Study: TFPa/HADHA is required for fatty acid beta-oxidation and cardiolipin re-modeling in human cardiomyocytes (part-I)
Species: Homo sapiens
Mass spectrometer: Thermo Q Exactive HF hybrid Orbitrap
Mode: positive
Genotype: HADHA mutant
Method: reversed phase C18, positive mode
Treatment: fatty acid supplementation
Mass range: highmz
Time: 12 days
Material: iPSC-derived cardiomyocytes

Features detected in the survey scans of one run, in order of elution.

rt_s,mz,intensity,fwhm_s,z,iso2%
590,1754.4468,5.3e5,5,1,-
590,1425.9776,2.5e5,7,1,-
590,1576.3664,1.1e5,5,1,-
590,1639.8904,7.7e4,10,1,-
590,1637.8851,7.5e4,10,-,-
590,1498.4743,6.4e4,6,1,98
590,1399.9625,5.1e4,9,1,-
590,1508.9574,4.9e4,7,2,-
590,1474.4690,4.4e4,4,1,-
590,1697.8455,4.3e4,10,1,60
591,1487.4831,5.3e4,5,-,-
591,1578.3729,7.6e4,5,1,-
591,1509.9660,6.2e4,6,1,-
591,1775.5091,6.0e4,4,1,95
591,1533.0586,5.3e4,6,-,-
591,1749.4908,4.1e4,4,1,-
592,1521.9712,5.4e5,8,1,-
592,1678.4155,5.0e5,5,1,-
592,1579.9298,1.5e5,9,1,79
592,1802.5257,1.0e5,4,1,-
592,1638.8911,6.5e4,10,-,-
592,1511.4827,6.4e4,6,2,-
592,1493.9584,6.0e4,7,-,-
592,1522.4737,5.9e4,7,1,-
592,1801.5208,5.8e4,5,-,-
592,1250.9880,5.1e4,4,-,-
592,1827.5384,4.6e4,4,-,-
592,1438.0158,4.1e4,7,-,-
592,1704.4307,6.5e5,7,1,-
592,1832.4931,5.2e5,5,1,-
592,1515.9512,5.2e4,8,1,-
592,1641.9034,4.6e4,5,1,-
592,1696.8489,4.3e4,6,-,-
592,1543.1293,4.2e4,3,1,50
593,1858.5078,2.4e5,9,1,-
593,1602.3837,1.6e5,4,1,70
593,1883.5130,9.8e4,4,-,-
593,1582.9358,7.1e4,9,1,41
593,1828.5413,5.3e4,4,1,-
593,1699.4743,4.1e4,6,1,-
594,1726.4973,5.8e4,6,-,-
594,1513.5000,4.2e4,5,-,-
594,1730.4460,6.9e5,6,-,-
594,1485.0533,1.9e5,7,1,-
594,1909.5286,5.7e4,6,-,-
594,1623.4426,4.6e4,5,1,50
595,1725.4956,5.0e4,6,-,-
596,1504.0221,6.8e5,8,1,-
596,1628.3994,3.7e5,5,1,63
596,1526.0020,3.0e5,7,1,-
596,1547.9881,1.9e5,7,1,55
596,1276.3534,1.5e5,4,1,-
596,1649.4602,6.7e4,4,1,73
596,1605.9455,6.7e4,8,1,-
596,1751.5097,5.6e4,7,1,-
596,1908.5258,4.0e4,6,-,-
596,1654.4149,6.8e5,4,1,65
596,1530.0379,9.7e4,10,1,-
596,1664.9071,5.6e4,8,1,76
597,1508.0573,2.0e5,10,-,-
597,1675.4773,9.4e4,4,1,-
597,1241.9878,4.6e4,5,1,35
598,1552.0182,5.0e4,9,-,-
598,1710.4590,1.1e5,4,-,-
598,1677.4856,5.9e4,4,1,-
598,1778.5272,5.6e4,11,-,-
599,1703.4979,7.7e4,4,-,-
599,1586.3868,4.9e4,4,1,58
599,1525.0845,2.0e5,10,1,33
599,1509.0619,1.5e5,11,1,21
599,1727.5076,1.2e5,4,1,74
599,1701.4922,1.1e5,4,1,-
599,1612.4021,4.9e4,3,1,60
599,1444.0243,4.6e4,8,-,-
600,1524.2924,4.7e4,3,1,57
600,1461.0562,4.3e4,5,1,32
601,1745.4659,4.6e4,9,-,-
601,1363.2039,9.3e4,4,1,52
601,1550.3101,4.4e4,5,1,85
602,1368.1586,1.1e5,3,1,53
603,1577.3275,4.1e4,4,1,-
603,1464.0337,4.2e4,8,1,89
604,1910.5410,2.0e5,5,1,103
604,1858.5077,2.0e5,4,1,-
604,1936.5575,1.1e5,4,1,87
604,1884.5248,2.5e5,5,1,-
605,1860.5227,5.4e5,5,1,-
605,1829.5561,5.7e4,5,-,-
605,1803.5416,5.0e4,10,1,-
606,1830.5581,7.1e4,5,-,-
606,1423.0376,6.5e5,7,1,37
606,1427.9923,3.4e5,8,1,-
606,1449.9733,1.8e5,8,1,-
606,1472.9588,9.3e4,8,-,-
606,1695.4494,5.7e4,6,1,27
606,1856.5734,5.3e4,5,-,-
606,1397.0219,4.9e4,7,1,-
607,1379.9951,5.7e4,8,1,37
608,1694.4473,4.6e4,8,-,-
608,1707.4502,5.6e5,5,-,-
608,1680.4312,2.6e5,4,1,73
608,1709.4571,1.5e5,5,1,12
608,1654.4153,1.1e5,4,1,65
608,1471.9556,1.1e5,7,-,-
608,1720.4607,5.7e4,7,-,-
608,1701.4931,5.0e4,4,1,72
609,1498.9736,9.1e4,8,-,-
609,1721.4650,6.4e4,7,-,-
609,1746.4784,5.9e4,10,-,-
611,1523.9854,1.4e5,6,-,-
611,1524.9895,1.3e5,6,-,-
612,1480.0220,5.8e5,7,1,-
612,1454.0076,4.2e5,10,1,-
612,1887.5429,3.4e5,5,1,-
612,1502.0010,2.2e5,7,1,-
612,1913.5613,1.5e5,5,-,-
612,1478.0810,1.4e5,6,-,-
612,1747.4819,6.3e4,9,1,-
612,1772.4923,5.7e4,7,-,-
612,1242.1106,5.2e4,3,1,35
612,1218.3861,4.2e4,4,1,45
612,1268.1268,8.1e4,3,1,39
612,1798.5066,4.5e4,5,-,-
613,1477.0754,4.8e5,6,-,-
613,1350.3718,1.6e5,4,1,-
613,1727.5086,9.7e4,4,1,-
613,1263.1708,8.6e4,4,1,54
613,1528.0112,6.5e4,4,-,-
613,1773.4977,6.3e4,7,1,-
613,1953.4464,5.5e4,7,1,-
613,1484.0552,4.5e5,8,1,42
613,1501.0828,4.4e5,8,1,32
613,1753.5229,3.0e5,4,1,-
613,1506.0362,1.6e5,8,1,-
613,1928.4265,7.8e4,5,-,-
613,1920.5013,5.7e4,5,-,-
613,1852.4958,5.6e4,3,-,-
613,1939.5781,5.3e4,8,1,-
613,1827.4866,4.9e4,7,-,-
615,1805.5541,6.1e5,5,1,83
615,1779.5390,5.5e5,4,1,79
615,1831.5689,3.7e5,6,1,84
615,1842.4420,1.0e5,4,1,-
615,1894.4826,7.4e4,7,1,-
615,1929.4251,5.4e4,6,1,61
615,1903.4101,5.0e4,4,-,-
615,1801.4669,4.7e4,4,-,-
615,1529.0159,4.6e4,9,-,-
615,1799.5083,4.5e4,10,-,-
615,1828.4922,4.5e4,5,-,-
615,1926.4193,4.2e4,6,1,-
615,1956.4479,4.1e4,7,1,-
615,1826.4871,4.0e4,5,-,-
615,1857.5833,1.4e5,8,-,-
615,1656.4280,1.3e5,3,1,-
615,1868.4627,1.1e5,6,1,-
615,1289.1883,5.9e4,3,1,52
615,1853.4936,5.4e4,4,-,-
615,1294.1403,4.0e4,3,1,61
617,1889.5588,4.5e5,4,1,31
617,1703.5073,3.2e5,3,1,-
617,1858.5887,1.8e5,7,1,-
617,1677.4936,1.5e5,4,1,-
617,1510.0699,8.4e4,6,1,43
617,1921.5070,7.1e4,6,1,-
617,1527.0970,6.9e4,9,1,42
617,1450.2766,6.5e4,3,1,66
617,1955.4419,5.4e4,4,-,-
617,1766.4191,4.1e4,3,-,-
617,1315.2026,1.3e5,3,1,48
617,1580.4019,7.0e4,3,1,83
617,1792.4265,5.5e4,4,1,-
617,1883.6000,5.3e4,4,1,80
618,1606.4148,5.2e5,3,1,61
618,1729.5234,3.9e5,4,1,-
618,1601.4606,1.8e5,3,1,61
618,1914.5690,1.1e5,6,1,73
618,1476.2903,1.1e5,4,1,56
618,1819.4451,7.9e4,5,-,-
618,1320.1576,7.0e4,3,1,54
618,1627.4753,5.2e5,4,1,65
618,1690.4664,5.8e4,3,1,-
618,1877.4132,4.6e4,4,-,-
619,1502.3091,7.8e4,4,1,60
619,1718.4062,4.5e4,3,1,-
619,1716.4702,6.2e4,4,1,-
619,1716.4859,6.6e4,4,1,-
619,1722.4812,5.4e4,4,1,101
619,1878.4168,4.8e4,7,-,-
620,1755.5391,3.4e5,6,1,-
620,1818.4445,6.5e4,5,-,-
620,1674.4207,6.2e4,3,1,74
620,1782.5571,3.4e5,7,-,-
620,1742.4048,9.1e4,3,1,108
620,1700.4350,8.0e4,3,1,78
620,1748.4950,7.5e4,3,1,-
620,1244.0018,5.1e4,4,1,54
620,1827.3967,5.0e4,3,1,71
620,1528.3246,4.5e4,3,1,62
620,1852.4029,4.3e4,5,-,-
620,1904.4227,4.4e4,4,-,-
621,1794.4450,1.7e5,5,1,-
621,1683.5236,1.6e5,3,-,-
621,1768.4243,1.4e5,3,1,-
621,1753.4666,1.1e5,4,1,-
621,1779.4768,9.8e4,5,-,-
621,1726.4476,8.8e4,3,1,74
621,1774.5047,8.1e4,5,-,-
621,1853.4133,7.1e4,4,-,-
621,1750.4962,5.7e4,4,-,-
621,1826.3888,4.1e4,4,-,-
622,1711.7417,7.7e4,3,-,-
622,1855.4055,4.6e4,4,1,-
622,1773.4442,4.4e4,3,-,-
623,1741.5081,2.0e5,4,1,13
623,1820.4624,1.7e5,5,1,98
623,1752.4613,9.6e4,6,-,-
623,1737.7684,7.8e4,4,-,-
623,1804.4858,7.2e4,3,1,79
623,1854.4068,6.6e4,2,-,-
623,1780.4844,6.4e4,6,-,-
623,1763.6412,6.3e4,4,-,-
623,1881.4206,4.9e4,5,1,70
623,1799.4605,4.4e4,3,-,-
623,1808.5734,3.3e5,6,-,-
623,1775.5125,9.1e4,10,-,-
623,1830.5110,4.7e4,11,-,-
623,1811.5847,4.1e4,1,-,-
625,1833.5883,2.0e5,5,1,-
625,1846.4783,1.1e5,6,1,108
625,1762.7242,5.5e4,2,-,-
625,1908.4398,4.3e4,5,1,-
625,1762.7856,4.1e4,2,-,-
625,1864.5544,6.5e5,9,-,-
625,1889.5643,1.2e5,4,-,-
625,1859.6053,1.1e5,7,-,-
625,1914.5737,7.8e4,4,1,-
625,1940.5935,5.6e4,3,1,-
625,1879.4253,5.3e4,5,1,-
625,1896.4964,5.1e4,5,1,-
626,1860.6056,1.4e5,11,-,-
626,1906.4405,6.1e4,5,1,-
626,1923.5161,4.8e4,6,-,-
626,1580.3553,4.7e4,4,-,-
626,1642.4493,4.2e4,3,-,-
626,1719.4863,4.1e4,5,-,-
627,1786.5772,1.5e5,4,-,-
627,1800.5247,6.9e4,8,1,-
627,1771.5175,6.8e4,7,-,-
627,1581.3576,6.5e4,4,-,-
627,1932.4576,6.5e4,11,-,-
627,1745.5030,6.2e4,5,-,-
627,1905.4414,5.6e4,5,-,-
627,1607.3780,5.1e4,3,-,-
627,1668.4638,4.9e4,3,1,-
627,1555.3419,4.5e4,4,-,-
627,1643.4534,4.3e4,4,-,-
628,1451.0676,1.6e5,8,-,-
628,1435.0450,1.4e5,8,1,-
628,1768.5028,6.9e4,6,1,-
628,1453.0851,5.7e4,7,-,-
628,1930.4541,4.7e4,9,1,-
629,1434.0406,1.7e5,8,-,-
630,1699.4804,9.8e4,4,1,-
630,1942.6070,6.5e4,13,-,-
630,1917.5918,2.2e5,8,-,-
630,1724.4938,1.7e5,5,1,90
630,1698.4790,9.5e4,5,-,-
630,1794.5215,7.7e4,5,1,100
630,1826.5440,5.3e4,7,1,-
630,1847.5013,4.8e4,3,-,-
631,1820.5432,6.1e4,4,1,98
631,1890.5704,4.0e5,9,1,-
631,1750.5097,2.6e5,5,1,73
631,1916.5883,1.8e5,9,-,-
631,1452.0745,1.2e5,8,-,-
631,1424.3902,1.2e5,4,1,-
631,1885.6238,6.8e4,7,1,-
631,1720.5110,5.0e4,10,-,-
631,1408.0195,4.6e4,8,-,-
631,1745.5492,4.2e4,5,-,-
632,1721.5067,4.2e4,9,-,-
633,1776.5252,2.3e5,6,1,70
633,1460.0564,1.6e5,9,1,-
633,1477.0828,1.4e5,9,1,-
633,1898.5109,1.2e5,6,-,-
633,1957.4740,6.6e4,8,-,-
633,1486.0693,6.2e4,7,1,-
633,1959.4764,6.2e4,10,-,-
633,1771.5622,5.8e4,4,-,-
633,1805.5451,5.5e4,5,-,-
633,1912.6414,4.5e4,6,-,-
633,1901.5178,1.1e5,6,1,30
633,1943.6101,7.2e4,9,-,-
633,1856.5262,5.2e4,8,-,-
633,1858.5320,4.7e4,7,-,-
633,1909.5606,4.3e4,6,1,-
633,1863.6230,4.8e5,5,-,-
633,1899.5157,1.8e5,6,-,-
633,1803.5450,1.8e5,6,-,-
633,1760.5688,7.3e4,5,-,-
633,1503.0991,6.3e4,7,-,-
633,1462.0634,5.8e4,8,-,-
633,1985.4945,5.3e4,9,-,-
633,1956.4717,5.2e4,8,-,-
633,1960.4759,4.7e4,6,1,39
633,1884.5491,4.6e4,5,-,-
633,1297.0404,4.1e4,12,-,-
634,1813.5887,8.7e4,1,-,-
634,1848.4798,5.2e4,3,-,-
634,1797.5701,4.7e4,2,-,-
634,1861.6161,5.8e5,5,1,-
634,1889.6391,1.9e5,8,-,-
634,1786.5831,1.8e5,5,1,-
634,1900.5155,1.7e5,6,-,-
634,1802.5409,1.5e5,8,-,-
634,1924.5309,1.0e5,6,1,-
634,1875.4949,8.5e4,6,1,-
634,1984.4939,6.5e4,9,-,-
634,1933.4578,4.9e4,11,-,-
634,1986.4960,4.8e4,6,-,-
634,1504.1115,4.8e4,7,-,-
634,1804.5492,1.1e5,7,-,-
634,1872.4869,9.6e4,7,1,-
634,1857.5318,6.8e4,9,-,-
634,1882.5431,4.9e4,6,1,-
634,1950.5483,4.6e4,7,1,-
635,1952.5536,8.4e4,8,1,-
635,1958.4739,7.1e4,10,-,-
635,1887.6323,2.1e5,6,1,-
635,1874.4972,1.2e5,7,-,-
635,1839.6079,8.1e4,3,-,-
635,1890.6328,5.7e4,3,-,-
635,1847.4730,5.5e4,4,-,-
636,1831.5178,6.6e4,18,-,-
636,1914.6494,6.9e4,6,-,-
638,1921.6142,1.3e5,5,1,-
638,1913.6464,6.2e4,7,-,-
638,1915.6521,5.4e4,6,-,-
639,1918.6006,2.8e5,10,1,85
639,1824.5560,1.1e5,4,-,-
639,1944.6170,8.1e4,11,1,76
639,1890.6556,5.5e4,2,-,-
639,1848.5731,7.7e4,3,1,80
639,1822.5481,1.3e5,3,1,-
639,1825.5623,6.2e4,3,-,-
640,1796.5324,1.9e5,3,1,97
640,1770.5155,1.5e5,3,1,105
640,1828.5576,7.9e4,9,1,82
640,1744.4993,5.3e4,2,1,-
640,1854.5701,4.3e4,7,1,103
640,1712.4901,2.7e5,1,1,-
641,1733.5556,4.8e5,3,1,-
641,1707.5416,8.4e4,3,1,-
641,1875.5108,7.3e4,4,1,48
641,1848.5009,5.4e4,3,1,-
641,1698.5065,4.4e4,3,-,-
642,1636.4618,2.3e5,3,1,72
642,1694.4850,1.1e5,3,1,94
642,1778.5399,9.1e4,4,-,-
642,1752.5227,7.1e4,4,1,69
642,1509.3496,6.2e4,4,-,-
642,1670.4801,5.7e4,3,-,-
642,1480.3261,1.3e5,5,1,83
642,1772.4749,8.1e4,2,1,-
642,1812.6038,4.2e5,5,-,-
642,1506.3402,2.5e5,5,1,58
642,1631.5068,1.9e5,4,1,66
642,1746.5234,1.9e5,5,1,-
643,1730.4828,1.4e5,4,1,-
643,1779.5410,1.1e5,5,-,-
643,1704.4670,9.3e4,4,1,60
643,1803.4964,6.2e4,3,-,-
644,1302.2063,1.7e5,4,1,42
644,1741.2462,7.7e4,4,-,-
644,1805.5580,6.7e4,9,-,-
644,1532.3571,2.8e5,6,1,58
644,1756.4976,1.4e5,5,1,65
644,1326.1943,1.3e5,6,-,-
644,1276.1923,1.1e5,4,1,30
644,1298.1724,9.3e4,6,-,-
644,1732.4902,8.8e4,5,-,-
644,1802.4911,8.4e4,5,-,-
644,1741.8086,8.3e4,5,-,-
645,1324.1869,2.0e5,6,1,-
645,1782.5119,1.4e5,6,1,-
645,1267.2016,8.2e4,4,1,33
645,1535.3665,8.0e4,5,-,-
646,1798.4685,1.3e5,4,1,-
646,1558.3711,1.3e5,5,-,-
646,1345.2486,1.1e5,4,1,61
646,1299.1772,1.0e5,6,-,-
646,1825.4973,2.8e5,5,-,-
646,1502.4092,1.8e5,4,-,-
646,1827.4923,1.6e5,3,1,49
647,1498.4101,1.5e5,3,-,-
647,1559.3759,1.4e5,5,1,-
647,1692.5295,5.6e4,2,-,-
647,1826.4936,2.5e5,4,-,-
647,1499.4107,2.4e5,3,1,103
